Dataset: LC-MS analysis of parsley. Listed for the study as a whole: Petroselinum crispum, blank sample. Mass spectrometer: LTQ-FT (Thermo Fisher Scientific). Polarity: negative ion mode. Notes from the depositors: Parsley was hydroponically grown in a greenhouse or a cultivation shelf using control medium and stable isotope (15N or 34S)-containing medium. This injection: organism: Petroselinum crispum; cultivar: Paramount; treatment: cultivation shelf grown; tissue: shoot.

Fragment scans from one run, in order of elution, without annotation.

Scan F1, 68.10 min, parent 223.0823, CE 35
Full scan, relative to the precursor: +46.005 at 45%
strong (>30%): 163.0036

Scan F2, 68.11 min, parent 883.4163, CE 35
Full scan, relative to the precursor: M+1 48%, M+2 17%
strong (>30%): 787.3038 855.5237 863.0878 867.3036
medium (5-30%): 324.2407 335.2202 347.3791 476.1499 476.8221 502.4629 529.4814 539.3141 554.9258 605.6185 688.9099 712.5983 750.1658 756.2206 768.4979 780.7926 789.6252 795.0663 797.9230 807.7944 819.5291 848.4213

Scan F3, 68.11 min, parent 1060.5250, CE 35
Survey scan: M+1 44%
strong (>30%): 306.0031 748.5712 908.4928 1024.3778
medium (5-30%): 517.1705 980.5665 996.5052 998.6725 1006.7017 1014.1426 1042.6082

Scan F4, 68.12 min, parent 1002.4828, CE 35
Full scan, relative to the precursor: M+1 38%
strong (>30%): 306.1371
medium (5-30%): 470.9622 721.5286 830.9355 859.3906 864.9314 914.3701 938.1411 984.5219
weak (<5%): 415.4809 647.9102 908.3711 958.4546 966.8341

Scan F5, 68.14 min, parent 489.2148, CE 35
strong (>30%): 285.1378 348.1660 381.3032 421.4011 442.7459 443.4998 457.2794 471.0398
medium (5-30%): 140.8904 144.1321 233.2610 234.1606 253.0544 258.8810 261.2977 267.0442 281.9855 300.3386 317.1411 326.1725 349.2192 396.8914 404.9630 406.0111 411.3608 417.4425 420.1482 429.6516 433.4818 445.3619 447.5238 453.3843 454.1610 460.4905 472.0159
weak (<5%): 393.3306

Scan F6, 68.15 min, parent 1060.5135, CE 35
strong (>30%): 306.0811 1042.4714
medium (5-30%): 356.1586 546.1523 590.5437 652.9452 684.7465 770.4402 774.2877 800.3772 871.6737 895.8322 909.1821 931.6317 958.2852 980.5645 998.5387 1013.9070 1024.4471
weak (<5%): 751.7285 768.2889

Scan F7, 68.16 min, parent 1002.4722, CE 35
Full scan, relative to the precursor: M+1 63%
strong (>30%): 306.1103
medium (5-30%): 361.7185 449.3980 698.1862 700.3988 721.5141 722.5387 828.2208 889.8953 914.1708 940.5974 941.4774 958.4008 969.6711 984.0850
weak (<5%): 605.2001 739.5604 873.5247 934.9615 950.5483 994.7267

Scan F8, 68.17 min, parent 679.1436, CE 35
strong (>30%): 635.2897
medium (5-30%): 660.8981
weak (<5%): 516.0613 610.1392

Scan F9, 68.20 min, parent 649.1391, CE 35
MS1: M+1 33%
strong (>30%): 606.2950
medium (5-30%): 305.2336 307.1640 323.1493 455.3731 465.4364 526.8169 565.2702 603.4539 604.3598 618.4744 621.5679 631.5576 632.5574 634.4149 640.9996
weak (<5%): 200.9934 336.3366 337.1685 394.3818 398.9867 485.4897 486.4703 491.5822 495.2721 551.5822 565.8823 575.5483 576.2484 617.3143

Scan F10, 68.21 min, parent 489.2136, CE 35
strong (>30%): 379.2169 424.2289 429.1718 443.4231 444.9559 453.9789 470.7510 471.5562
medium (5-30%): 190.0316 207.1229 274.0372 283.9900 285.3288 341.3320 351.6926 373.1654 381.1097 387.2419 400.2935 401.2362 417.1599 421.0144 425.1056 434.2038 435.4749 446.2950 459.4055
weak (<5%): 397.3198 427.4104

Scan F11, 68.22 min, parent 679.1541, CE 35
strong (>30%): 635.3451
medium (5-30%): 637.7675
weak (<5%): 255.1915 307.2213 371.2422 405.2524 601.5732 643.3232 652.2896 661.2891 663.4062

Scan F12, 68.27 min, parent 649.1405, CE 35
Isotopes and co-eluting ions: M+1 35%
strong (>30%): 606.2417
medium (5-30%): 329.3969 465.1708 466.2760 483.1792 487.7538 505.5734 545.4419 576.8237 587.6089 603.4847 604.4781 611.4279 631.2542 632.8199
weak (<5%): 262.0995 378.1983 391.1902 399.2920 415.1455 415.9356 417.2799 480.4251 549.2065 558.0551 607.6208 628.2883 631.9333

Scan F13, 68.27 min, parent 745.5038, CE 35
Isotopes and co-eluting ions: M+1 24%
strong (>30%): 255.3097 415.2982 587.2037 701.2974
medium (5-30%): 327.1831 391.1800 465.2422 483.3286 489.3061 507.4033 537.3279 605.3448 681.1616 685.4167 691.5614 699.2914 726.9542 727.5610
weak (<5%): 325.3139 413.4849 418.4186 478.1768 509.5073 551.2960 554.8592 613.2291 641.4016 660.8436 662.1025 681.8720 683.2301 703.1913 714.9172

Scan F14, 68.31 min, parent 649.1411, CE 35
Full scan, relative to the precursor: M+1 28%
strong (>30%): 605.3132
medium (5-30%): 319.3297 575.7560 603.0102 603.6342 631.5386
weak (<5%): 305.0584 327.0457 335.2582 362.1841 395.3882 433.3516 525.1068 587.3838 590.6365 627.5114

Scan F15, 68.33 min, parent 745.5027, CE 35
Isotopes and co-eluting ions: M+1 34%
strong (>30%): 255.2984 279.3195 587.3240 701.1887
medium (5-30%): 415.2015 416.0489 483.5794 489.3939 495.5052 507.2474 537.4720 544.3998 569.4632 657.0086 681.0262 698.4847 723.2860 727.2936
weak (<5%): 266.0293 270.3251 359.1265 445.4670 465.4937 467.2415 469.2949 499.0347 531.9561 599.0986 605.1365 655.1196 656.1761 669.4872 682.9578 688.0732

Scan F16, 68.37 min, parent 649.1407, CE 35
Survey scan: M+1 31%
strong (>30%): 605.2549
medium (5-30%): 561.0505 631.4570
weak (<5%): 505.4493 603.3066 622.0541 627.4368

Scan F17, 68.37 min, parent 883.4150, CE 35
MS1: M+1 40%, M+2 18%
strong (>30%): 281.8419 703.5002 838.0485 847.7118 851.8875
medium (5-30%): 385.1736 574.2383 597.7055 599.5057 605.6334 606.3741 611.3768 632.0721 665.2513 687.3603 745.6869 777.6198 796.6548 805.4116 837.1816 839.1309 863.4673 865.6133

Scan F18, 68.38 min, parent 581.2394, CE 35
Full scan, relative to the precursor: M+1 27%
strong (>30%): 537.2659
medium (5-30%): 239.1671 285.1654
weak (<5%): 493.2139

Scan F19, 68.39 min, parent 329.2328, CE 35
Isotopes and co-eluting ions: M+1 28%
strong (>30%): 201.1978 293.3020 311.2575
medium (5-30%): 171.0236 211.1509 213.1302 291.2981
weak (<5%): 139.1239 155.0876 157.0621 167.1685 193.0958 195.0981 197.2168 227.1900 229.2195 267.2480 283.3039 285.1676

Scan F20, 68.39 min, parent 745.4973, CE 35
strong (>30%): 255.2348 279.2465 587.4020 701.1660
medium (5-30%): 391.3458 415.2551 483.4631 507.3632 537.1546 583.4249 649.2567 657.0539 658.0074 699.5588 727.4262
weak (<5%): 427.4289 465.5394 477.3849 489.4085 582.5264 619.4868 655.2209 681.0989 698.6155 723.1066 724.9658

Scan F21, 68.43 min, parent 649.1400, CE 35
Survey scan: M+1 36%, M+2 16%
strong (>30%): 605.1994
weak (<5%): 253.1661 319.3828 603.5556 611.4723 630.6226 631.3367

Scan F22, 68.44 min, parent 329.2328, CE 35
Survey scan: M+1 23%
strong (>30%): 293.3384 311.2319
medium (5-30%): 171.1583 201.0905 211.1861 213.1583 291.3288 309.3325
weak (<5%): 124.9974 155.0962 165.1366 185.1832 193.1750 197.1442 227.2312 229.2314 247.2093 249.3093 267.1986 275.1129 283.2683 285.2753

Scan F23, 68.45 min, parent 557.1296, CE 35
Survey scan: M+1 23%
strong (>30%): 513.1801
weak (<5%): 331.1674 469.2077 471.1144 524.9301 539.5021

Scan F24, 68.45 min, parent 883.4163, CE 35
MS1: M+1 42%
strong (>30%): 865.3184
medium (5-30%): 269.0761 313.1895 367.1957 551.2647 552.4391 555.4885 572.7613 587.4421 605.7109 675.6727 707.5223 708.7512 717.1130 721.5720 782.3981 795.2488 796.3875 797.2039 801.5009 809.0252 837.6295 846.9497 847.7233
weak (<5%): 363.1829 717.9166 781.5318 863.4729

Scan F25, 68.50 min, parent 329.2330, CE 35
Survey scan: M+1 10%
strong (>30%): 293.2351 311.2343
medium (5-30%): 171.0879 201.0181 211.2171 213.0983 291.2497 309.2476
weak (<5%): 127.0156 185.0617 197.0890 199.1555 227.1982 249.2186 275.0436 283.3091

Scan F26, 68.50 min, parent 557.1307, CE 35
strong (>30%): 513.2673
medium (5-30%): 539.2959
weak (<5%): 471.3121

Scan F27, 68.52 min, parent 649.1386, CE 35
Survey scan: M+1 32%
strong (>30%): 397.3733 606.2557
medium (5-30%): 329.3828 339.2487 398.3189 415.2515 442.2730 448.1363 465.2109 613.8887 617.2510 631.0837 631.6843
weak (<5%): 235.1396 275.0799 293.3339 442.8855 483.3053 490.4457 541.6968 543.7390 551.6025 565.1875 583.0117 589.2900 591.5336 603.5082 632.4398

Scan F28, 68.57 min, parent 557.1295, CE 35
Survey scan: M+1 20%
strong (>30%): 513.2557
weak (<5%): 349.2599 469.3670 539.2772

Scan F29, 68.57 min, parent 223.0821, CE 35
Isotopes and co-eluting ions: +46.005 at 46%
strong (>30%): 163.0858

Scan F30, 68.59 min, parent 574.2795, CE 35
strong (>30%): 306.1518
medium (5-30%): 272.2368 530.3535
weak (<5%): 192.1706 209.9492 248.3049 288.2843 443.7985 451.1203 551.7560 556.2167

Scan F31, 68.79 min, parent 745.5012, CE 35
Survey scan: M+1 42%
strong (>30%): 255.3055 279.2954 415.2017 587.2563 701.1702
medium (5-30%): 325.2878 507.4592 537.3100 545.0969 649.5207 657.0586 681.0553 699.1405 702.7934 708.8538
weak (<5%): 293.2601 307.1942 312.9150 390.3057 391.3500 404.2973 433.4239 453.2209 465.4913 479.3469 569.6135 598.9703 613.4830 621.8029 659.1242 673.5495 703.5727 707.3061 718.3614 727.6333

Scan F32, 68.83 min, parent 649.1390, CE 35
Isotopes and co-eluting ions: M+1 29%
strong (>30%): 605.2239
medium (5-30%): 397.2542
weak (<5%): 287.1359 415.1087 631.5342

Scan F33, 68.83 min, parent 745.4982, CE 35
strong (>30%): 255.2676 279.3215 701.2820
medium (5-30%): 391.2742 415.3051 465.2830 489.3440 507.3759 537.2819 569.4206 587.2301 605.1974 699.2510 702.1122 703.2308 709.3070 713.2518 727.7182 738.3552
weak (<5%): 331.1693 393.1734 454.5244 543.6834 553.0558 577.6568 581.1750 601.5480 613.0353 645.5995 656.3817 673.4147 680.8917 706.1157 716.9641 718.8863 722.9051

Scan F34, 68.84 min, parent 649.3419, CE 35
strong (>30%): 605.3288
medium (5-30%): 397.2079 415.1684

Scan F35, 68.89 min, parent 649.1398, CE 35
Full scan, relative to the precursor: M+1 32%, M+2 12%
strong (>30%): 605.3034
medium (5-30%): 397.2292 415.2729 631.2656
weak (<5%): 595.6476 603.3705

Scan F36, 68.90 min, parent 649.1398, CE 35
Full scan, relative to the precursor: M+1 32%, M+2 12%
strong (>30%): 397.2311 415.2358 606.2714
medium (5-30%): 253.2335 309.2894 398.0998 487.4490 516.8762 560.0927 566.7738 569.4161 574.4670 595.9088 603.5305 631.9391
weak (<5%): 216.2213 221.2750 236.1507 255.3219 293.1933 295.1464 416.1973 418.3997 475.1242 516.2757 523.5369 538.6594 587.9532 604.5246 606.9645 613.5154 632.7523

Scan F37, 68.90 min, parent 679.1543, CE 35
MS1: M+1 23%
strong (>30%): 635.2684
weak (<5%): 388.3408 498.3167 523.5880 529.4630 584.9732 605.1675 607.4114 633.6572 641.5392 643.5695 657.4742 661.3997

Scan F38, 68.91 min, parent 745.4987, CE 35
strong (>30%): 255.3134 279.3135 701.2563
medium (5-30%): 374.2725 391.3333 415.3975 483.3362 489.4628 507.2573 563.3804 587.2809 599.2339 627.6825 635.5345 657.4203 681.0106 698.9970 703.3788 727.0524
weak (<5%): 436.2719 465.2808 523.4700 538.3676 590.4894 605.4577 620.0409 633.5486 667.0546 700.0154 723.3617

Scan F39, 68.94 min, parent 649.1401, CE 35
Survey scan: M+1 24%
strong (>30%): 605.3246
medium (5-30%): 397.1858 415.1609
weak (<5%): 613.0579 630.4396 631.3774

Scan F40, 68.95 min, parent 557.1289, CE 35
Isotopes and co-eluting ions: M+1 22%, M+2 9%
strong (>30%): 513.1978
weak (<5%): 349.1964 471.1104
